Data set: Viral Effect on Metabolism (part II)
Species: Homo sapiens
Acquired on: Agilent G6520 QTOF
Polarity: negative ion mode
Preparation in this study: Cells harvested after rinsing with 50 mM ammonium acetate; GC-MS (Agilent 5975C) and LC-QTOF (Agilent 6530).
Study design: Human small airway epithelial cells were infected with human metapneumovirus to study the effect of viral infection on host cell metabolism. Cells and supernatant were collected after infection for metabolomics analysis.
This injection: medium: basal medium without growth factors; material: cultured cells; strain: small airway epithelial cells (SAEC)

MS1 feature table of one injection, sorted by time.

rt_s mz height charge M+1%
1629 326.189 2.0e3 - -
1629 254.224 1.3e3 - -
1629 642.406 1.2e3 - -
1630 623.367 1.7e3 - -
1630 467.303 1.3e3 - -
1630 145.039 1.3e3 - -
1630 653.370 1.2e3 - -
1631 600.378 2.2e3 - -
1631 329.289 1.2e3 - -
1632 617.362 1.8e3 - -
1632 311.296 1.7e3 - -
1632 470.260 1.7e3 - -
1632 254.076 1.7e3 - -
1632 574.313 1.6e3 - -
1632 451.306 1.6e3 - -
1632 268.156 1.4e3 - -
1632 661.376 1.3e3 - -
1632 337.228 1.2e3 - -
1633 145.034 1.9e3 - -
1633 515.291 1.8e3 - -
1633 501.284 1.5e3 - -
1633 443.093 1.4e3 - -
1633 589.360 1.4e3 - -
1633 458.287 1.3e3 - -
1633 549.296 1.2e3 - -
1634 446.274 2.4e3 - -
1634 488.287 2.0e3 - -
1634 431.265 1.5e3 - -
1634 341.189 1.3e3 - -
1634 494.283 1.3e3 - -
1634 472.270 1.2e3 - -
1634 572.284 1.2e3 - -
1636 195.040 2.0e3 - -
1636 444.262 1.6e3 - -
1636 502.349 1.4e3 - -
1636 540.309 1.3e3 - -
1636 665.354 1.3e3 - -
1637 255.025 2.0e3 - -
1637 540.314 1.8e3 - -
1637 392.241 1.8e3 - -
1637 297.204 1.3e3 - -
1638 367.360 1.8e3 - -
1638 301.234 1.8e3 - -
1638 277.058 1.7e3 - -
1638 537.337 1.5e3 - -
1638 363.204 1.2e3 - -
1638 606.350 1.2e3 - -
1638 192.906 1.2e3 - -
1639 478.310 1.8e3 - -
1639 495.284 1.3e3 - -
1640 397.140 2.1e3 - -
1640 375.195 1.3e3 - -
1641 377.195 1.9e3 - -
1641 465.295 1.9e3 - -
1641 327.019 1.5e3 - -
1641 194.061 1.4e3 - -
1641 513.283 1.4e3 - -
1641 662.373 1.2e3 - -
1642 309.084 1.5e3 - -
1642 470.260 1.5e3 - -
1642 299.222 1.4e3 - -
1643 194.986 1.5e3 - -
1643 775.438 1.4e3 - -
1643 270.941 1.2e3 - -
1644 537.329 1.4e3 - -
1644 502.339 1.3e3 - -
1644 409.197 1.3e3 - -
1644 555.320 1.2e3 - -
1644 441.110 1.2e3 - -
1645 430.253 1.6e3 - -
1645 307.015 1.6e3 - -
1645 350.113 1.5e3 - -
1645 423.323 1.5e3 - -
1645 500.274 1.2e3 - -
1646 289.121 1.6e3 - -
1646 178.048 1.5e3 - -
1646 637.365 1.5e3 - -
1647 497.277 1.5e3 - -
1647 306.155 1.4e3 - -
1647 157.088 1.3e3 - -
1648 255.024 2.3e3 - -
1648 462.286 2.3e3 - -
1648 268.156 1.6e3 - -
1648 502.253 1.3e3 - -
1648 529.291 1.2e3 - -
1651 650.419 1.7e3 - -
1651 501.279 1.3e3 - -
1651 168.966 1.3e3 - -
1651 455.123 1.2e3 - -
1652 490.308 2.0e3 - -
1652 606.349 1.2e3 - -
1653 211.068 2.0e3 - -
1653 366.132 1.3e3 - -
1653 313.989 1.3e3 - -
1653 451.301 1.2e3 - -
1654 409.197 1.2e3 - -
1655 420.257 2.1e3 - -
1655 409.277 1.4e3 - -
1655 287.101 1.4e3 - -
1655 285.199 1.3e3 - -
1655 423.096 1.3e3 - -
1655 513.290 1.2e3 - -
1656 306.153 1.4e3 - -
1657 234.051 1.2e3 - -
1658 263.107 2.3e3 - -
1658 564.342 1.8e3 - -
1658 503.292 1.5e3 - -
1658 372.110 1.2e3 - -
1658 322.207 1.2e3 - -
1658 405.232 1.2e3 - -
1659 345.090 2.1e3 - -
1659 623.369 1.6e3 - -
1659 517.282 1.5e3 - -
1659 444.256 1.4e3 - -
1659 529.276 1.2e3 - -
1660 462.283 2.2e3 - -
1660 178.050 1.3e3 - -
1661 261.062 1.7e3 - -
1661 428.268 1.7e3 - -
1661 178.047 1.4e3 - -
1661 514.297 1.3e3 - -
1661 310.904 1.3e3 - -
1662 191.024 2.2e3 - -
1662 490.300 1.4e3 - -
1663 436.276 1.4e3 - -
1664 444.262 1.4e3 - -
1664 514.293 1.3e3 - -
1664 273.029 1.3e3 - -
1664 372.114 1.3e3 - -
1664 540.307 1.2e3 - -
1664 415.153 1.2e3 - -
1665 289.118 1.8e3 - -
1665 337.233 1.6e3 - -
1666 419.265 2.0e3 - -
1666 445.282 1.9e3 - -
1666 297.154 1.5e3 - -
1666 443.093 1.3e3 - -
1666 491.300 1.2e3 - -
1667 210.975 1.4e3 - -
1667 621.359 1.2e3 - -
1668 307.014 2.0e3 - -
1668 593.335 1.3e3 - -
1669 377.189 2.0e3 - -
1670 117.002 1.8e3 - -
1670 244.987 1.2e3 - -
1670 192.905 1.2e3 - -
1671 464.287 1.3e3 - -
1671 503.293 1.2e3 - -
1671 505.278 1.2e3 - -
1672 285.197 1.3e3 - -
1672 584.334 1.2e3 - -
1673 255.023 2.0e3 - -
1673 420.253 1.7e3 - -
1673 470.260 1.4e3 - -
1673 588.341 1.2e3 - -
1674 287.048 2.4e3 - -
1674 460.301 2.0e3 - -
1674 623.361 1.2e3 - -
1675 439.120 1.3e3 - -
1675 458.277 1.2e3 - -
1676 419.255 1.6e3 - -
1676 415.263 1.5e3 - -
1676 248.056 1.3e3 - -
1676 289.124 1.3e3 - -
1676 236.177 1.2e3 - -
1677 372.114 1.5e3 - -
1678 446.273 1.8e3 - -
1678 650.414 1.2e3 - -
1679 315.248 1.4e3 - -
1679 621.353 1.3e3 1 60
1679 539.314 1.2e3 - -
1679 233.928 1.2e3 - -
1680 490.303 1.6e3 - -
1680 584.337 1.2e3 - -
1681 263.105 2.4e3 - -
1681 450.301 1.8e3 - -
1681 441.104 1.3e3 - -
1682 273.029 1.4e3 - -
1684 589.360 1.2e3 - -
1685 590.345 1.6e3 - -
1685 138.940 1.4e3 - -
1686 446.277 2.1e3 - -
1686 694.957 1.6e3 - -
1686 366.109 1.5e3 - -
1686 366.155 1.2e3 - -
1687 563.355 1.4e3 - -
1688 445.280 1.7e3 - -
1688 173.080 1.3e3 - -
1689 439.111 1.6e3 - -
1689 268.156 1.6e3 - -
1689 623.366 1.3e3 - -
1690 345.090 2.4e3 - -
1690 636.365 1.2e3 - -
1691 217.104 1.2e3 - -
1692 430.248 1.5e3 - -
1692 375.198 1.2e3 - -
1692 267.039 1.2e3 - -
1692 297.031 1.2e3 - -
1693 287.101 1.9e3 - -
1693 460.299 1.8e3 - -
